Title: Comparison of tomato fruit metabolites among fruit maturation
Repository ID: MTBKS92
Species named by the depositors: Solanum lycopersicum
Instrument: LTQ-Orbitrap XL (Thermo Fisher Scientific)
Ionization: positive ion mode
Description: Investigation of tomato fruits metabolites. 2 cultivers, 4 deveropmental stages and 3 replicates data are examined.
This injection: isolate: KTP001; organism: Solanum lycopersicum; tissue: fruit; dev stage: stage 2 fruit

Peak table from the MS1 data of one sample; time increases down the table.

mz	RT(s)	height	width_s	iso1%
337.969	44	3.5e5	5	-
102.970	44	3.5e5	5	-
147.050	44	3.5e5	6	-
169.046	44	3.4e5	7	-
270.946	44	3.3e5	5	-
145.017	44	3.2e5	5	-
186.044	44	2.8e5	5	-
258.998	44	2.8e5	5	-
110.009	45	3.9e7	5	3
125.986	45	6.5e6	6	3
111.010	45	4.7e6	4	7
123.040	45	4.7e5	6	11
130.040	45	2.8e5	6	-
156.077	46	9.3e5	10	-
203.223	47	6.4e5	5	-
129.139	47	3.4e5	9	-
112.087	47	3.1e5	6	-
124.923	49	1.9e6	5	-
147.076	49	3.9e5	5	-
273.136	49	3.2e5	7	-
222.988	50	5.8e6	5	6
208.973	50	1.8e6	5	-
189.160	50	1.1e6	5	8
209.957	50	9.6e5	5	-
164.074	50	3.7e5	8	-
185.032	51	7.4e6	5	5
130.050	51	4.0e6	4	-
167.022	51	2.8e6	5	4
175.119	51	2.2e6	6	8
296.066	51	2.0e6	6	-
171.017	51	8.4e5	7	-
168.006	51	7.2e5	5	-
175.144	51	3.2e5	8	-
104.071	53	4.9e7	4	4
219.027	53	2.4e7	5	6
147.076	53	1.2e7	4	-
148.060	53	3.1e6	5	-
105.110	53	8.7e5	5	-
142.027	53	6.0e5	5	-
203.053	53	3.0e5	5	-
104.071	54	3.8e7	5	5
723.196	54	6.8e5	4	-
446.187	54	5.1e5	4	-
490.177	54	3.7e5	4	-
203.150	54	3.1e5	4	-
381.079	55	1.4e7	6	13
134.045	55	2.4e6	8	-
139.058	55	1.9e6	4	-
258.110	55	1.4e6	12	6
116.071	55	1.2e6	6	7
325.113	55	6.4e5	23	-
286.092	55	3.6e5	4	-
134.081	55	3.6e5	6	-
161.092	55	3.6e5	5	-
476.161	55	3.4e5	5	19
160.097	55	3.0e5	9	-
266.123	55	2.9e5	6	-
308.091	56	6.1e6	5	11
120.066	56	2.0e6	6	4
348.070	56	8.9e5	4	-
189.123	56	8.6e5	4	6
112.051	56	6.1e5	5	-
179.049	56	5.8e5	5	-
361.053	56	4.6e5	8	-
124.039	56	4.0e5	5	-
170.081	56	3.9e5	4	-
310.113	56	2.9e5	5	-
230.990	58	2.9e7	10	6
130.050	58	1.9e7	5	6
148.060	58	5.8e6	6	6
102.055	58	1.3e6	9	-
145.050	58	1.1e6	10	9
175.024	58	9.9e5	6	-
163.060	58	8.7e5	24	8
423.017	58	4.4e5	8	14
184.073	58	3.7e5	10	-
133.032	58	2.9e5	8	-
147.076	59	2.8e7	9	0
118.086	59	1.1e7	10	8
182.081	59	7.7e6	6	10
165.055	59	2.6e6	6	9
148.080	59	1.6e6	12	9
136.076	59	9.1e5	6	-
106.050	59	7.9e5	13	5
215.016	59	4.0e5	11	-
121.065	59	3.8e5	6	-
130.050	60	2.0e7	5	5
134.045	60	2.6e6	8	5
133.061	60	2.3e6	11	5
460.973	60	9.6e5	7	14
132.102	60	9.1e5	6	-
116.034	60	7.2e5	14	4
101.071	60	3.8e5	13	-
147.076	61	2.5e7	7	0
268.946	61	1.4e6	8	5
587.094	61	3.5e5	13	29
130.050	62	1.6e7	7	-
395.067	64	2.8e5	15	-
132.102	65	1.1e7	6	-
210.061	65	1.3e6	12	-
104.071	67	2.9e6	5	-
360.150	67	7.5e5	14	14
343.123	67	2.6e5	15	-
132.102	68	1.0e7	9	-
147.077	68	6.7e6	5	-
148.060	68	1.8e6	8	-
134.045	69	9.9e5	8	-
102.091	69	8.5e5	15	-
127.039	69	6.5e5	18	-
145.050	71	9.4e5	23	-
198.097	71	5.0e5	15	6
130.050	72	2.8e6	7	-
180.087	72	5.3e5	16	8
118.086	73	3.6e6	8	-
127.039	74	6.8e5	9	-
177.039	74	6.1e5	8	-
121.122	75	3.2e5	21	8
189.123	77	3.0e5	6	-
210.061	78	1.3e7	7	6
193.034	78	9.4e6	6	7
308.091	78	9.1e6	5	11
175.024	78	8.8e6	4	7
147.029	78	1.8e6	5	-
150.058	78	1.8e6	5	-
348.070	78	1.4e6	5	-
157.013	78	1.3e6	4	-
179.049	78	9.1e5	5	7
139.003	78	6.6e5	5	-
133.032	78	4.4e5	5	-
148.043	78	4.2e5	5	-
385.061	78	3.2e5	4	-
322.077	79	1.3e6	5	-
129.018	79	1.1e6	9	-
170.081	79	5.0e5	5	-
402.088	79	3.3e5	7	-
130.050	80	1.3e7	6	6
215.016	80	3.3e5	10	-
409.019	82	4.4e5	9	11
438.980	82	3.2e5	11	13
182.081	83	2.2e6	6	-
127.039	83	5.0e5	36	-
132.102	84	4.9e7	7	-
113.035	84	3.2e5	6	-
324.129	85	1.2e6	6	10
132.102	86	6.9e7	6	-
134.106	86	2.8e5	11	-
182.081	89	2.1e7	6	9
147.044	89	4.1e5	6	-
132.102	90	5.7e7	7	8
165.055	90	7.0e6	8	10
136.076	90	2.3e6	7	9
176.092	90	6.9e5	5	9
123.044	90	3.0e5	7	-
121.065	91	8.3e5	5	-
294.118	92	3.1e5	7	15
104.071	93	4.1e5	26	-
121.065	95	1.6e6	6	9
138.091	95	8.6e5	8	9
102.091	96	9.0e5	22	-
136.062	98	8.3e5	6	6
268.104	100	7.1e6	9	11
130.050	101	1.2e6	19	-
145.050	101	6.1e5	18	-
102.091	105	1.0e6	7	-
160.076	106	3.4e5	16	-
132.102	108	2.4e6	7	-
284.099	111	1.4e6	10	10
152.057	111	1.3e6	8	6
130.050	113	1.1e6	9	-
147.076	113	6.5e5	12	-
168.088	113	4.4e5	10	8
145.050	117	5.6e5	21	-
195.088	118	3.2e5	46	-
452.176	121	2.9e5	14	16
102.091	125	1.0e6	25	-
207.050	132	5.4e5	19	7
160.076	133	1.6e6	9	-
224.076	133	2.9e5	20	8
132.102	135	1.4e6	9	-
177.102	135	7.5e5	10	-
127.039	135	4.5e5	43	-
132.102	137	1.3e6	8	-
166.086	137	1.1e6	5	-
102.091	139	1.1e6	35	-
130.050	139	7.5e5	7	-
120.081	139	4.4e5	5	-
195.088	141	2.8e5	33	-
160.076	144	3.6e6	11	11
132.102	144	1.1e6	24	-
166.086	145	2.4e7	5	16
121.084	145	6.4e5	5	-
177.102	146	1.6e6	14	11
120.081	150	2.2e7	6	0
131.049	150	3.7e5	7	15
121.084	151	2.1e6	9	-
149.060	151	1.0e6	4	11
166.082	151	6.7e5	16	-
166.091	151	5.5e5	16	-
167.090	152	7.5e6	10	4
120.079	152	5.9e5	8	-
166.092	152	3.6e5	15	8
166.093	153	3.9e5	10	7
120.081	155	3.0e7	8	0
166.086	156	7.5e7	14	9
121.084	156	2.6e6	8	4
149.060	156	1.2e6	9	-
131.049	156	4.8e5	10	-
103.054	156	4.3e5	7	-
167.084	156	2.6e5	10	-
120.081	159	2.5e7	8	7
166.081	159	3.9e5	16	13
166.086	161	3.7e7	6	-
120.081	168	3.6e6	7	-
253.155	170	4.8e5	20	13
145.050	170	4.4e5	11	-
130.050	172	7.4e5	11	-
127.039	172	4.5e5	15	-
132.102	183	8.4e5	11	-
145.050	183	4.7e5	14	-
127.039	183	4.5e5	29	-
158.003	183	4.1e5	63	-
195.088	183	2.8e5	33	-
102.091	184	1.0e6	17	-
102.091	188	9.5e5	10	-
166.086	192	5.7e5	32	-
145.050	192	4.6e5	6	-
130.050	194	7.6e5	21	-
130.050	205	5.8e5	8	-
132.102	205	4.9e5	8	-
102.091	207	9.6e5	12	-
220.118	212	6.7e5	22	10
195.088	216	3.1e5	31	-
130.050	217	6.2e5	14	-
122.096	217	3.6e5	17	9
105.070	217	3.1e5	14	9
127.039	235	4.3e5	65	-
158.003	237	3.6e5	21	-
145.050	238	4.6e5	13	-
235.180	249	2.3e6	202	-
102.091	249	1.1e6	11	-
158.003	251	3.7e5	286	-
102.091	255	1.0e6	7	-
195.088	257	3.4e5	128	-
102.091	258	1.1e6	18	-
102.091	281	1.1e6	17	-
220.118	297	2.8e5	20	10
102.091	299	1.1e6	15	-
382.171	299	3.0e5	24	19
130.050	308	5.8e5	26	-
127.039	312	3.5e5	52	-
193.134	316	5.3e5	16	11
102.091	328	1.1e6	27	-
188.071	333	2.1e6	6	-
205.097	334	2.3e6	6	-
130.050	334	5.4e5	8	-
284.197	339	1.2e6	41	15
130.050	344	5.4e5	20	-
205.097	348	1.5e7	20	12
188.071	348	1.4e7	20	12
409.187	348	5.4e5	13	24
146.060	348	4.8e5	19	9
102.091	362	1.1e6	22	-
207.149	364	2.8e5	12	11
195.088	365	2.7e5	9	-
195.088	370	2.9e5	43	-
446.250	372	7.5e5	22	22
251.139	375	3.8e6	16	14
102.091	375	1.1e6	19	-
240.171	382	6.1e5	13	13
102.091	394	1.2e6	29	-
161.107	394	7.5e5	7	-
130.050	394	5.3e5	54	-
144.081	396	2.2e6	7	-
144.081	404	5.6e6	10	11
145.050	404	3.0e5	10	-
161.107	406	2.1e6	14	10
144.081	407	5.6e6	7	11
265.155	414	5.5e5	17	16
130.050	416	4.9e5	8	-
298.097	416	3.9e5	12	11
102.091	419	1.2e6	22	-
254.186	432	1.1e6	14	13
102.091	437	1.1e6	11	-
130.050	439	4.8e5	23	-
102.091	446	1.2e6	22	-
130.050	453	5.6e5	17	-
631.198	458	2.6e5	13	25
102.091	460	1.2e6	7	-
416.239	461	1.9e6	17	20
171.149	468	3.8e5	570	-
102.091	469	1.3e6	19	-
130.050	469	4.8e5	14	-
372.213	477	5.4e5	15	16
165.055	477	2.9e5	11	9
102.091	484	1.2e6	11	-
130.050	492	5.3e5	41	-
145.050	493	2.9e5	145	-
266.162	495	4.1e5	13	31
102.091	497	1.3e6	21	-
102.091	501	1.2e6	8	-
450.197	510	3.6e5	15	22
127.039	510	2.7e5	116	-
210.160	523	7.1e5	13	12
265.143	524	8.6e5	15	18
462.233	524	4.8e5	15	20
445.207	524	4.3e5	15	27
427.196	524	3.9e5	15	26
130.050	527	4.8e5	22	-
102.091	529	1.1e6	5	-
165.055	531	6.6e5	16	10
344.134	532	4.9e6	16	17
147.044	532	3.8e5	16	9
102.091	536	1.3e6	13	-
293.150	541	7.2e5	16	14
102.091	546	1.4e6	16	-
130.050	546	5.1e5	16	-
102.091	550	1.3e6	11	-
102.091	555	1.4e6	22	-
145.050	557	2.7e5	449	-
181.050	568	2.6e5	16	9
265.155	575	3.1e6	12	15
102.091	575	1.4e6	17	-
165.055	585	6.4e5	16	10
319.151	585	3.0e5	15	19
327.107	585	2.7e5	16	22
102.091	602	1.1e6	7	-
209.117	604	1.1e6	17	12
406.207	604	5.9e5	16	21
163.039	606	2.3e6	9	-
130.050	607	5.4e5	64	-
163.039	614	5.7e6	14	8
420.186	617	1.3e6	10	19
626.229	617	2.9e5	12	25
355.102	618	1.6e7	18	17
163.039	620	5.6e6	14	10
372.129	620	1.4e6	15	16
726.224	620	4.2e5	13	40
438.233	627	3.1e5	14	21
102.091	634	1.2e6	11	-
102.091	644	1.3e6	7	-
236.184	647	4.1e5	514	-
102.091	649	1.4e6	17	-
276.180	664	3.2e5	13	12
102.091	668	1.3e6	19	-
195.065	675	4.9e5	15	11
168.654	675	4.0e5	17	27
177.167	675	4.0e5	15	19
387.201	675	3.2e5	17	26
163.039	681	4.6e5	15	12
372.129	681	3.7e5	15	15
355.102	682	7.5e5	15	17
227.128	686	7.6e5	15	11
406.207	686	4.8e5	24	18
102.091	690	1.2e6	15	-
474.260	694	5.6e5	11	31
102.091	696	1.4e6	9	-
102.091	699	1.3e6	10	-
225.149	699	2.9e5	13	10
189.127	699	2.8e5	13	17
130.050	709	4.5e5	99	-
102.091	722	1.2e6	9	-
102.091	729	1.3e6	16	-
307.176	742	6.0e5	11	13
219.149	742	4.5e5	13	14
102.091	755	1.4e6	24	-
668.240	761	3.9e5	11	21
434.202	765	7.2e5	11	21
102.091	772	1.3e6	19	-
339.107	774	6.8e5	15	19
130.050	776	4.1e5	17	-
102.091	783	1.4e6	9	-
130.050	787	4.5e5	57	-
102.091	791	1.3e6	19	-
474.176	797	2.7e5	11	27
258.170	806	2.7e5	21	-
102.091	808	1.3e6	6	-
102.091	812	1.3e6	8	-
102.091	815	1.2e6	19	-
102.091	838	1.3e6	17	-
422.202	848	2.8e5	13	23
130.050	849	4.0e5	17	-
369.118	851	3.5e5	11	20
158.003	865	3.1e5	198	-
456.186	865	3.1e5	11	25
473.213	865	2.7e5	11	26
102.091	866	1.5e6	43	-
195.088	866	3.3e5	664	-
102.091	881	1.2e6	11	-
291.098	883	1.4e6	14	13
430.255	888	5.8e5	13	23
102.091	890	1.4e6	7	-
102.091	894	1.1e6	8	-
490.228	896	7.5e5	13	23
420.223	896	6.8e5	22	21
258.170	896	5.9e5	24	14
189.127	898	8.5e5	10	13
225.149	898	3.5e5	10	16
102.091	904	1.4e6	15	-
130.050	904	4.3e5	91	-
473.202	911	5.1e5	25	22
